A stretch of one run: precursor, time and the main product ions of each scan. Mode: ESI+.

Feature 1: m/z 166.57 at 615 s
strong (>30%): 119.89 134.79 148.81 152.63
medium (5-30%): 104.70 106.65 133.77 138.83 148.14 151.45 166.51
weak (<5%): 120.97

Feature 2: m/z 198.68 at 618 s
strong (>30%): 166.54 180.84 183.55 184.39
medium (5-30%): 82.67 96.73 167.66 179.84 182.19 188.33 198.68
weak (<5%): 143.10

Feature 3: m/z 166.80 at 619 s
strong (>30%): 106.92 120.09 134.79 148.75 152.58
medium (5-30%): 92.87 104.86 121.21 130.72 132.91 133.72 149.56 151.73 166.47

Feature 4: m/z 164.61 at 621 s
strong (>30%): 133.71 149.67
medium (5-30%): 104.93 109.04 117.74 119.60 121.45 131.79 132.68 136.76 145.96 150.74 164.78

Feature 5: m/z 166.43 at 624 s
strong (>30%): 134.71 148.99 151.49 152.65
medium (5-30%): 94.02 104.82 133.64 136.52 137.64 139.18 148.13 166.26
weak (<5%): 119.63

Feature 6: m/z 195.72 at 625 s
strong (>30%): 163.70 181.55
medium (5-30%): 94.82 132.74 135.68 150.82 162.72 177.55 178.92 180.45 195.59
weak (<5%): 88.45 112.90 149.88

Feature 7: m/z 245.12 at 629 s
strong (>30%): 119.99 216.92
medium (5-30%): 69.88 199.82 244.91
weak (<5%): 121.02 172.00 200.55 209.84 217.93 226.15 226.98 227.86 230.51

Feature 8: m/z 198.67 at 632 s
strong (>30%): 96.91 160.47 162.84 166.50 179.87 180.74 184.32
medium (5-30%): 110.92 128.94 154.03
weak (<5%): 168.99

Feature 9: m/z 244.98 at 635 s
strong (>30%): 119.98 216.89
medium (5-30%): 69.85 199.85 228.07 244.90
weak (<5%): 69.24 102.89 130.91 153.01 180.95 188.82 218.06 226.55

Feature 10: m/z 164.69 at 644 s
strong (>30%): 117.70 132.72 133.72 146.58 149.68 150.57
medium (5-30%): 103.80 106.08 119.74 120.46 131.70 134.66 138.67 165.03

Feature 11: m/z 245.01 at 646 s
strong (>30%): 119.98 216.95
medium (5-30%): 69.88 199.68 245.05
weak (<5%): 130.77 152.97 153.94 172.25 216.17 217.81 228.09 229.06

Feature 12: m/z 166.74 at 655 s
strong (>30%): 134.70 152.60
medium (5-30%): 104.91 120.01 149.49 166.41
weak (<5%): 96.77 106.70 120.92 133.60 136.78 138.96 147.96 151.91

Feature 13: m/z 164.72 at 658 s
strong (>30%): 105.34 132.06 132.75 133.76 146.82 149.37 150.49
medium (5-30%): 128.77 134.62 135.98 138.44 145.17 164.52

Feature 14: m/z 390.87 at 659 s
strong (>30%): 148.99 166.66 260.48 278.73 345.46
medium (5-30%): 121.05 162.97 188.76 318.84 335.81 346.18 390.99
weak (<5%): 112.55 372.77

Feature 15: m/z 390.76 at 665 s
strong (>30%): 148.97 278.82
medium (5-30%): 166.76 180.69 190.46 236.55 260.69 302.81 328.86 346.26 362.82
weak (<5%): 225.97 361.32 372.86

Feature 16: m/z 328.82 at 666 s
strong (>30%): 300.65 314.62 318.04
medium (5-30%): 299.94 315.96 318.67 328.91
weak (<5%): 176.22 282.95 297.61 298.99 302.66 311.02 313.37

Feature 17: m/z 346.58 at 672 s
strong (>30%): 316.92 317.96 318.73 320.48 332.59
medium (5-30%): 182.42 217.88 251.17 300.08 300.88 303.09 310.70 328.96 331.57

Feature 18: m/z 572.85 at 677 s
strong (>30%): 328.86 346.25 527.10
medium (5-30%): 299.86 300.86 312.33 314.71 341.91 359.96 360.59 468.69 526.22 565.05
weak (<5%): 473.62

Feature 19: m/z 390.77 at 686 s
strong (>30%): 148.94 166.86
medium (5-30%): 149.75 165.97 180.46 232.20 250.89 260.40 277.91 278.75 328.83 355.89 372.89 376.37

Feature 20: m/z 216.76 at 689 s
strong (>30%): 112.80 198.70
medium (5-30%): 70.03 97.95 104.68 141.95 154.96 159.68 172.20 172.90 180.94 188.74
weak (<5%): 129.36 168.83

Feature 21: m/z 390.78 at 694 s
strong (>30%): 149.01 166.69 278.65
medium (5-30%): 250.91 324.68
weak (<5%): 112.59 168.55 196.63 259.32 260.28 301.06 336.68 358.09 361.63

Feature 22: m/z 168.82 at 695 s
strong (>30%): 132.59 136.62 150.74 154.35
medium (5-30%): 81.18 107.09 108.76 112.69 131.73
weak (<5%): 108.03

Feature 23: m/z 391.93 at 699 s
strong (>30%): 148.95 278.58
medium (5-30%): 149.91 166.57 238.80 260.48 279.61
weak (<5%): 112.73 163.03 167.86 236.92 242.73 259.42 373.47

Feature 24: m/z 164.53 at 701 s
strong (>30%): 131.66 133.02 133.74 149.92
medium (5-30%): 103.19 104.83 105.81 117.88 119.66 146.41 150.71 161.67 164.42
weak (<5%): 134.96

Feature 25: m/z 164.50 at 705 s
strong (>30%): 131.69 133.52 149.73 150.59
medium (5-30%): 120.65 135.03 146.65 164.25
weak (<5%): 108.16 108.96 117.77

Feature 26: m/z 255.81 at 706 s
strong (>30%): 220.79 227.07 238.63
medium (5-30%): 140.79 172.05 191.32 194.68 199.14 209.09 210.72 213.46 222.76 241.83 256.06

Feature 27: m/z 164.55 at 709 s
strong (>30%): 131.78 132.61 133.65 137.60 146.66 149.60 150.63
medium (5-30%): 56.66 103.65 104.64 106.62 107.63 119.57

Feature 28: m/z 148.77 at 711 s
strong (>30%): 116.63 130.78 134.40
medium (5-30%): 72.73 100.60 106.96 120.92 129.50
weak (<5%): 132.89

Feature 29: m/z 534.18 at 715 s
strong (>30%): 516.99
medium (5-30%): 174.75 220.76 233.66 278.83 352.83 366.76 458.96 473.09 498.91 527.70
weak (<5%): 264.83 282.80 429.34

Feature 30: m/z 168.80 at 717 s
strong (>30%): 150.81
medium (5-30%): 105.95 109.01 127.00 136.05 136.85 139.84 149.85 153.86 154.66
weak (<5%): 133.00 151.55 152.67 166.47

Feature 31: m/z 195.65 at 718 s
strong (>30%): 88.86 130.58 134.70 151.01 162.75 163.81 180.28 181.52
medium (5-30%): 132.39 133.11 148.57 166.28 176.79 177.68

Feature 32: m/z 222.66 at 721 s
strong (>30%): 176.84 204.91 205.84
medium (5-30%): 114.97 135.18 166.37 167.14 176.16 177.95 192.97 193.71 194.40 208.89
weak (<5%): 207.82

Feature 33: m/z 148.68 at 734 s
strong (>30%): 116.67 134.38
medium (5-30%): 104.97 115.11 115.97 120.49 130.96 148.71
weak (<5%): 101.44 106.71 118.88 133.63

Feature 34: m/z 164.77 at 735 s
strong (>30%): 106.45 132.64 149.47 150.39
medium (5-30%): 89.89 105.07 110.69 146.64 164.64
weak (<5%): 131.76

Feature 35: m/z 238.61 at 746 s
strong (>30%): 162.90
medium (5-30%): 162.26 167.06 220.02 224.28 225.75 230.71
weak (<5%): 118.73 160.28 193.14 220.88

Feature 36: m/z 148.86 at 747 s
strong (>30%): 116.54 134.52
medium (5-30%): 102.47 104.85 120.50 130.67 148.50
weak (<5%): 101.06 115.82

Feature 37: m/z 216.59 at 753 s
strong (>30%): 198.72
medium (5-30%): 146.91 156.68 173.02 180.91 214.95 216.88
weak (<5%): 182.10 183.66 202.07

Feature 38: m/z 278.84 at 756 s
strong (>30%): 204.58
medium (5-30%): 137.50 148.89 203.46 236.69 239.07 246.28 264.08
weak (<5%): 260.77

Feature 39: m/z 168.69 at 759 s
strong (>30%): 150.69 154.64
medium (5-30%): 94.77 98.34 106.91 129.23 132.59 136.66 168.51
weak (<5%): 105.01 108.98 122.51 149.25

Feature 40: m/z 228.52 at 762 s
strong (>30%): 210.83 228.12
medium (5-30%): 143.87 154.07 165.58 180.54 182.69 186.19 191.78 209.96 214.78 226.96

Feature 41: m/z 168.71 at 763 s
strong (>30%): 136.66 150.84 154.55
medium (5-30%): 106.87 120.54 132.73 148.41 149.91
weak (<5%): 122.76 146.27 168.92

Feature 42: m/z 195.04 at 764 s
strong (>30%): 162.28 165.51 180.46 194.95
medium (5-30%): 96.98 124.54 159.76 175.65 176.50 177.84

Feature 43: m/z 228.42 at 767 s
strong (>30%): 210.74
medium (5-30%): 104.77 114.09 191.84 192.66 196.82 213.45 218.42 228.19
weak (<5%): 154.33

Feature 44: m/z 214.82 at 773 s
strong (>30%): 157.71
medium (5-30%): 158.96 186.69 204.36 214.87
weak (<5%): 126.90 178.42 185.96 189.69

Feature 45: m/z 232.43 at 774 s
strong (>30%): 214.61 219.56
medium (5-30%): 136.75 145.08 154.78 184.99 188.60 195.08 203.41 204.77 215.54 217.54 218.87

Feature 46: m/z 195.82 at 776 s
strong (>30%): 163.10 163.73 181.22
medium (5-30%): 149.09 158.85 160.32 166.71 176.99 182.68
weak (<5%): 88.43 92.80 98.96 159.51 180.01

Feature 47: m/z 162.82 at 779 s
strong (>30%): 56.74 90.27 104.75 106.90 114.68 130.66 144.97 147.71
medium (5-30%): 86.91 88.56 100.50 105.93 126.59 148.54

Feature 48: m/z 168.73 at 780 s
strong (>30%): 150.75 154.57
medium (5-30%): 106.57 108.96 115.55 122.98 126.75 136.91
weak (<5%): 168.80

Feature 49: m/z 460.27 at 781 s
strong (>30%): 172.39 268.43 429.01 460.31
medium (5-30%): 438.35
weak (<5%): 424.95

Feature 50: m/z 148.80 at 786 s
strong (>30%): 116.58 134.48
medium (5-30%): 84.63 93.02 100.75 101.92 105.01 112.58 120.91 130.65
weak (<5%): 72.76 102.60 107.17 115.31

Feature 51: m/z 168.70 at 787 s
strong (>30%): 132.72 136.69 150.81 154.62 168.62
medium (5-30%): 95.17 106.82 108.96 122.97 135.47 141.02 147.37 149.94 152.66

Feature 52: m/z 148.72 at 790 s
strong (>30%): 116.65 134.44
medium (5-30%): 72.78 101.39 129.85 130.75 148.62
weak (<5%): 58.66 84.81 87.76 104.83

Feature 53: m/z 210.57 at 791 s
strong (>30%): 148.93 182.91 192.80
medium (5-30%): 69.94 81.26 122.70 126.89 152.99 162.76 165.10 166.02 193.86 195.39 210.86

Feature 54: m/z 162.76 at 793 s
strong (>30%): 104.82 106.76 116.78 130.55 143.49 144.13 148.79
medium (5-30%): 106.11 117.99 133.01 134.88 162.70

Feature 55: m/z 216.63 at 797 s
strong (>30%): 180.75 198.79 216.79
medium (5-30%): 110.84 179.16 187.61 202.77 206.12 214.92

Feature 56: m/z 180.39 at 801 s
strong (>30%): 162.78
medium (5-30%): 73.68 92.88 104.92 113.00 119.77 122.84 134.28 134.95 145.08 148.80
weak (<5%): 119.00 136.70 154.28

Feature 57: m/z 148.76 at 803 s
strong (>30%): 116.70 134.46
medium (5-30%): 72.86 104.79 106.90 130.06 130.89 148.87
weak (<5%): 115.53 119.87 121.21

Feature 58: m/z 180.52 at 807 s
strong (>30%): 162.74
medium (5-30%): 105.90 110.72 122.74 134.97 148.68 165.69 166.44 179.01
weak (<5%): 136.80 151.70

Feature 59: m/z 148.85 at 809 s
strong (>30%): 116.66 134.61
medium (5-30%): 102.04 104.87 115.53 120.24 129.60 130.99 132.47 138.29 148.91
weak (<5%): 102.69

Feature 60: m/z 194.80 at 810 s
strong (>30%): 132.67 162.63 177.00 180.37 191.15 194.91
medium (5-30%): 137.82 150.94 161.62 163.56

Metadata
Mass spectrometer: LCQ Advantage
Run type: medium control
Treatment: untreated
Dataset: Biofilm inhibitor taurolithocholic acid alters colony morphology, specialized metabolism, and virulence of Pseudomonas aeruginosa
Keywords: Bile acids, biofilms, taurolithocholic acid
Accession: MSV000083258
